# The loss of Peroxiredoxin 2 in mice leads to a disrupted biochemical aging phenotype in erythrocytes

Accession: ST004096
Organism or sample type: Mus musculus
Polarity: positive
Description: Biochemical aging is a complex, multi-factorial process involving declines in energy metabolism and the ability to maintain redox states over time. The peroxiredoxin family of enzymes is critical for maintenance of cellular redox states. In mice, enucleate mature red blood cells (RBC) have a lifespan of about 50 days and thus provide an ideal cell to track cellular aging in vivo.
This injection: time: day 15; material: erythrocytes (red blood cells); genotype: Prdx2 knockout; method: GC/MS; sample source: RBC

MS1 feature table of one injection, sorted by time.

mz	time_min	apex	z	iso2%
279.9	15.44	7.6e4	-	-
190.7	15.45	1.4e5	-	-
356.3	15.45	6.9e4	-	-
95.6	15.45	6.0e4	-	-
133.1	15.45	2.2e5	-	-
192.1	15.45	1.2e5	-	-
131.1	15.45	9.6e4	-	-
203.0	15.45	8.5e4	-	-
145.2	15.45	5.8e4	-	-
103.1	15.46	7.1e4	-	-
96.9	15.46	7.1e4	-	-
269.1	15.46	1.3e5	-	-
189.0	15.46	6.2e4	-	-
77.0	15.47	8.3e4	-	-
205.3	15.47	1.7e5	-	-
75.7	15.48	6.4e4	-	-
339.6	15.48	7.3e4	-	-
96.5	15.49	8.9e4	-	-
119.1	15.49	8.5e4	-	-
97.2	15.49	7.0e4	-	-
134.0	15.50	8.2e4	-	-
132.1	15.50	7.1e4	-	-
134.3	15.50	9.0e4	-	-
355.2	15.51	1.7e5	-	-
279.4	15.51	9.9e4	-	-
222.1	15.51	5.8e4	-	-
146.5	15.51	1.1e5	-	-
204.3	15.51	8.8e4	-	-
190.3	15.51	8.4e4	-	-
489.3	15.51	6.2e4	-	-
149.1	15.51	9.1e4	-	-
280.4	15.52	1.6e5	-	-
117.2	15.52	7.8e4	-	-
145.4	15.52	6.2e4	-	-
265.0	15.53	1.2e5	-	-
268.1	15.53	6.9e4	-	-
176.3	15.54	7.7e4	-	-
326.5	15.54	7.4e4	-	-
189.9	15.54	7.1e4	-	-
340.5	15.55	1.2e5	-	-
323.9	15.56	6.3e4	-	-
179.1	15.56	5.8e4	-	-
146.1	15.56	9.3e4	-	-
162.9	15.56	8.3e4	-	-
266.2	15.56	7.8e4	-	-
251.0	15.56	6.7e4	-	-
57.1	15.56	5.8e4	-	-
135.1	15.57	9.9e4	-	-
415.1	15.57	8.2e4	-	-
116.9	15.58	8.1e4	-	-
328.0	15.58	7.6e4	-	-
401.0	15.58	7.0e4	-	-
134.1	15.58	6.8e4	-	-
193.7	15.58	8.0e4	-	-
132.0	15.59	6.8e4	-	-
148.2	15.60	1.6e5	-	-
197.2	15.60	5.7e4	-	-
93.1	15.60	5.9e4	-	-
192.5	15.60	5.8e4	-	-
118.9	15.60	1.2e5	-	-
326.1	15.60	1.0e5	-	-
130.8	15.60	8.2e4	-	-
278.7	15.60	6.3e4	-	-
133.7	15.61	9.8e4	-	-
328.1	15.61	6.4e4	-	-
283.2	15.62	2.0e5	1	-
191.3	15.62	1.6e5	-	-
325.3	15.63	1.0e5	-	-
279.4	15.63	6.8e4	-	-
131.2	15.63	8.1e4	-	-
195.1	15.63	6.2e4	-	-
356.1	15.64	8.4e4	-	-
269.3	15.64	7.8e4	-	-
279.9	15.64	7.5e4	-	-
203.1	15.64	7.4e4	-	-
177.5	15.64	6.9e4	-	-
431.2	15.65	8.2e4	-	-
97.2	15.65	6.3e4	-	-
72.2	15.65	1.7e5	-	-
163.2	15.65	7.9e4	-	-
357.0	15.65	5.9e4	-	-
264.8	15.66	9.9e4	-	-
325.6	15.67	8.5e4	-	-
324.0	15.67	7.0e4	-	-
311.2	15.67	6.0e4	-	-
194.2	15.67	7.1e4	-	-
402.2	15.67	5.9e4	-	-
269.0	15.68	7.7e4	-	-
204.1	15.68	6.9e4	-	-
266.4	15.68	5.8e4	-	-
134.1	15.68	6.0e4	-	-
149.2	15.68	1.3e5	1	-
131.9	15.68	6.5e4	-	-
56.5	15.68	6.2e4	-	-
91.1	15.69	6.1e4	-	-
76.1	15.69	6.0e4	-	-
340.4	15.70	1.4e5	-	-
78.1	15.70	5.9e4	-	-
59.2	15.70	9.4e4	-	-
253.0	15.70	6.7e4	-	-
190.7	15.71	9.4e4	-	-
210.1	15.71	7.8e4	-	-
179.0	15.71	7.1e4	-	-
205.9	15.72	1.9e5	-	-
55.2	15.72	7.7e4	-	-
431.2	15.73	7.1e4	-	-
146.2	15.73	1.1e5	-	-
119.0	15.73	9.4e4	-	-
328.0	15.73	9.1e4	-	-
162.8	15.73	5.8e4	-	-
194.1	15.74	5.9e4	-	-
96.0	15.75	2.3e5	-	-
72.4	15.75	2.3e5	-	-
145.4	15.75	7.6e4	-	-
399.1	15.75	7.3e4	-	-
265.1	15.75	1.7e5	-	-
210.1	15.75	6.9e4	-	-
355.5	15.76	8.3e4	-	-
78.1	15.76	7.9e4	-	-
357.5	15.76	7.6e4	-	-
205.5	15.76	1.7e5	-	-
135.0	15.76	9.0e4	-	-
131.1	15.76	7.3e4	-	-
219.2	15.76	6.5e4	-	-
132.1	15.76	6.5e4	-	-
339.1	15.76	6.1e4	-	-
355.1	15.77	1.5e5	-	-
251.1	15.77	9.8e4	-	-
431.2	15.77	8.0e4	-	-
311.3	15.77	7.9e4	-	-
264.8	15.77	6.1e4	-	-
189.6	15.77	5.9e4	-	-
204.6	15.77	1.3e5	-	-
77.1	15.77	7.7e4	-	-
146.3	15.78	1.2e5	-	-
190.3	15.78	9.4e4	-	-
202.9	15.78	7.1e4	-	-
134.5	15.78	6.6e4	-	-
279.2	15.78	6.0e4	-	-
55.1	15.78	6.3e4	-	-
132.5	15.79	1.3e5	-	-
280.3	15.79	1.0e5	-	-
251.0	15.79	6.9e4	-	-
95.4	15.80	9.2e4	-	-
222.2	15.80	5.9e4	-	-
145.6	15.80	7.0e4	-	-
340.2	15.80	7.5e4	-	-
221.2	15.81	1.8e5	-	-
87.3	15.81	6.0e4	-	-
204.1	15.81	5.8e4	-	-
326.5	15.81	5.8e4	-	-
249.1	15.81	1.0e5	-	-
210.1	15.81	8.6e4	-	-
71.8	15.81	7.9e4	-	-
356.1	15.82	7.4e4	-	-
339.5	15.82	7.2e4	-	-
401.1	15.82	5.8e4	-	-
415.1	15.82	7.8e4	-	-
239.1	15.82	6.0e4	-	-
325.5	15.83	1.1e5	-	-
203.0	15.83	1.0e5	-	-
145.3	15.83	6.4e4	-	-
220.3	15.83	6.1e4	-	-
268.1	15.84	7.6e4	-	-
194.0	15.85	7.4e4	-	-
130.7	15.85	6.5e4	-	-
177.1	15.85	9.6e4	-	-
253.1	15.85	8.6e4	-	-
430.1	15.85	6.8e4	-	-
165.2	15.85	5.9e4	-	-
416.1	15.85	6.9e4	-	-
179.2	15.85	6.2e4	-	-
134.4	15.85	5.9e4	-	-
204.7	15.86	1.0e5	-	-
95.2	15.86	8.0e4	-	-
431.3	15.86	7.3e4	-	-
210.1	15.86	7.0e4	-	-
86.9	15.87	6.2e4	-	-
103.1	15.87	6.0e4	-	-
339.5	15.87	7.0e4	-	-
223.2	15.87	6.5e4	-	-
313.1	15.88	7.2e4	-	-
145.2	15.88	6.6e4	-	-
118.7	15.88	6.1e4	-	-
117.0	15.88	8.7e4	-	-
190.3	15.88	7.8e4	-	-
340.0	15.88	6.8e4	-	-
176.3	15.88	5.9e4	-	-
128.9	15.89	7.2e4	-	-
222.7	15.89	6.7e4	-	-
162.8	15.89	6.0e4	-	-
129.3	15.89	6.6e4	-	-
59.1	15.90	8.6e4	-	-
163.2	15.90	6.6e4	-	-
70.3	15.90	6.3e4	-	-
219.2	15.90	7.9e4	-	-
188.8	15.90	6.3e4	-	-
146.2	15.90	8.9e4	-	-
293.2	15.90	6.9e4	-	-
206.0	15.91	2.4e5	-	-
279.4	15.91	9.7e4	-	-
250.1	15.91	6.7e4	-	-
77.1	15.91	9.3e4	-	-
190.0	15.91	7.3e4	-	-
203.9	15.91	6.8e4	-	-
265.1	15.92	1.9e5	-	-
340.2	15.92	7.1e4	-	-
324.1	15.93	6.5e4	-	-
326.1	15.93	9.3e4	-	-
250.1	15.93	7.0e4	-	-
221.2	15.94	1.7e5	-	-
131.1	15.94	8.3e4	-	-
132.3	15.94	7.9e4	-	-
401.1	15.94	7.1e4	-	-
118.2	15.94	6.8e4	-	-
133.9	15.94	6.7e4	-	-
57.1	15.94	6.2e4	-	-
220.4	15.94	6.2e4	-	-
299.2	15.94	5.9e4	1	-
339.5	15.95	5.8e4	-	-
251.1	15.95	8.5e4	-	-
71.4	15.95	7.6e4	-	-
82.1	15.95	7.3e4	-	-
268.8	15.95	6.9e4	-	-
210.2	15.95	5.8e4	-	-
204.8	15.95	1.1e5	-	-
266.1	15.95	7.1e4	-	-
145.2	15.96	8.7e4	-	-
295.1	15.96	7.0e4	-	-
280.5	15.97	1.6e5	-	-
203.7	15.97	6.3e4	-	-
311.6	15.97	5.9e4	-	-
96.9	15.97	1.0e5	-	-
343.5	15.97	6.1e4	-	-
297.2	15.97	8.2e4	-	-
190.4	15.97	7.1e4	-	-
278.9	15.97	6.0e4	-	-
489.3	15.98	5.9e4	-	-
340.6	15.98	1.8e5	-	-
204.2	15.99	8.7e4	-	-
249.0	15.99	7.9e4	-	-
95.2	15.99	6.9e4	-	-
430.2	15.99	1.0e5	-	-
253.1	15.99	8.6e4	-	-
176.1	15.99	6.3e4	-	-
220.3	15.99	5.9e4	-	-
416.1	16.00	6.4e4	-	-
329.1	16.00	6.6e4	-	-
431.2	16.00	8.5e4	-	-
324.2	16.01	6.2e4	-	-
327.3	16.01	8.3e4	-	-
279.6	16.01	7.3e4	-	-
134.0	16.02	6.8e4	-	-
356.2	16.02	6.4e4	-	-
265.1	16.02	1.3e5	-	-
210.0	16.02	7.5e4	-	-
205.2	16.03	1.7e5	-	-
194.1	16.03	7.1e4	-	-
103.1	16.03	6.1e4	-	-
415.1	16.04	1.3e5	-	-
324.6	16.04	8.3e4	-	-
269.1	16.04	7.5e4	-	-
119.0	16.04	8.2e4	-	-
88.9	16.05	7.5e4	-	-
163.1	16.05	7.1e4	-	-
398.7	16.05	6.5e4	-	-
197.1	16.05	5.9e4	-	-
266.6	16.05	1.3e5	-	-
280.2	16.05	1.3e5	-	-
340.2	16.05	1.0e5	-	-
428.6	16.05	7.9e4	-	-
203.2	16.05	6.5e4	-	-
343.1	16.06	1.6e5	-	-
148.1	16.06	1.2e5	-	-
77.1	16.06	8.6e4	-	-
268.1	16.06	6.6e4	-	-
146.5	16.07	2.1e5	-	-
415.3	16.07	1.0e5	-	-
328.1	16.07	6.6e4	-	-
55.1	16.07	5.9e4	-	-
220.7	16.07	8.8e4	-	-
329.1	16.08	6.1e4	-	-
131.3	16.08	5.9e4	-	-
135.2	16.09	1.1e5	-	-
266.2	16.09	8.4e4	-	-
119.0	16.09	1.2e5	-	-
249.0	16.09	9.4e4	-	-
78.1	16.09	7.3e4	-	-
268.1	16.09	6.3e4	-	-
221.2	16.10	1.6e5	-	-
265.1	16.10	1.3e5	-	-
401.1	16.10	7.4e4	-	-
283.1	16.10	1.7e5	-	-
58.9	16.11	9.4e4	-	-
146.6	16.11	2.1e5	-	-
71.9	16.11	7.2e4	-	-
71.0	16.11	6.6e4	-	-
210.2	16.12	7.2e4	-	-
266.2	16.12	5.9e4	-	-
150.1	16.12	5.8e4	-	-
279.9	16.12	5.7e4	-	-
190.4	16.12	7.6e4	-	-
203.1	16.12	6.6e4	-	-
249.1	16.13	1.1e5	-	-
59.2	16.13	7.9e4	-	-
328.1	16.13	7.0e4	-	-
72.4	16.14	2.1e5	-	-
340.2	16.14	8.4e4	-	-
97.0	16.14	8.2e4	-	-
222.1	16.14	6.5e4	-	-
95.7	16.15	1.6e5	-	-
204.1	16.15	9.1e4	-	-
252.6	16.15	6.4e4	-	-
205.9	16.15	1.6e5	-	-
146.3	16.16	1.1e5	-	-
356.9	16.16	7.0e4	-	-
279.9	16.16	8.6e4	-	-
58.9	16.16	8.0e4	-	-
221.1	16.17	1.6e5	-	-
133.2	16.17	2.1e5	-	-
428.8	16.17	1.2e5	-	-
267.3	16.17	1.1e5	-	-
115.1	16.18	7.0e4	-	-
203.2	16.18	8.1e4	-	-
267.1	16.19	2.5e5	-	-
431.1	16.19	7.4e4	-	-
105.1	16.19	7.1e4	-	-
205.3	16.19	1.5e5	-	-
265.1	16.19	1.2e5	-	-
177.1	16.19	1.1e5	-	-
251.0	16.19	1.0e5	-	-
55.1	16.19	6.5e4	-	-
190.4	16.19	1.3e5	-	-
355.9	16.19	9.4e4	-	-
220.3	16.19	8.4e4	-	-
78.1	16.19	6.2e4	-	-
135.0	16.20	1.1e5	-	-
204.3	16.20	7.5e4	-	-
77.2	16.20	6.7e4	-	-
131.8	16.20	6.1e4	-	-
59.2	16.20	7.9e4	-	-
328.0	16.21	7.5e4	-	-
134.4	16.21	7.3e4	-	-
135.3	16.21	7.2e4	-	-
163.2	16.21	6.8e4	-	-
279.1	16.21	6.5e4	-	-
339.5	16.21	6.5e4	-	-
178.3	16.21	6.4e4	-	-
205.9	16.21	1.9e5	-	-
268.2	16.21	8.9e4	-	-
132.4	16.21	6.8e4	-	-
145.8	16.21	6.0e4	-	-
249.1	16.22	9.7e4	-	-
131.1	16.22	8.7e4	-	-
343.8	16.22	7.3e4	-	-
96.7	16.22	8.5e4	-	-
325.0	16.23	1.7e5	-	-
119.0	16.23	8.1e4	-	-
266.1	16.23	7.5e4	-	-
429.7	16.23	5.9e4	-	-
280.3	16.24	1.3e5	-	-
193.6	16.24	9.4e4	-	-
222.3	16.24	8.1e4	-	-
283.5	16.24	5.9e4	-	-
146.2	16.24	8.5e4	-	-
135.1	16.25	1.0e5	-	-
416.3	16.25	6.3e4	-	-
223.2	16.25	6.0e4	-	-
97.0	16.26	1.2e5	-	-
176.3	16.26	7.1e4	-	-
120.9	16.26	6.8e4	-	-
253.0	16.26	6.4e4	-	-
194.2	16.26	7.5e4	-	-
117.2	16.26	6.7e4	-	-
115.2	16.26	6.3e4	-	-
266.1	16.26	6.2e4	-	-
197.2	16.26	5.8e4	-	-
148.1	16.27	1.2e5	-	-
132.3	16.27	9.4e4	-	-
149.1	16.27	9.2e4	-	-
163.2	16.27	8.9e4	-	-
279.8	16.28	6.9e4	-	-
313.2	16.28	6.0e4	-	-
268.1	16.29	7.5e4	-	-
280.3	16.30	1.3e5	-	-
430.2	16.30	7.4e4	-	-
145.4	16.30	6.0e4	-	-
135.4	16.31	6.5e4	-	-
190.3	16.31	5.7e4	-	-
103.1	16.31	5.8e4	-	-
195.2	16.31	6.3e4	-	-
96.6	16.32	1.1e5	-	-
284.2	16.32	6.2e4	-	-
177.9	16.32	6.1e4	-	-
82.1	16.32	5.8e4	-	-
133.1	16.32	2.1e5	-	-
269.1	16.32	8.9e4	-	-
190.4	16.33	1.1e5	-	-
251.1	16.34	6.6e4	-	-
163.1	16.34	5.8e4	-	-
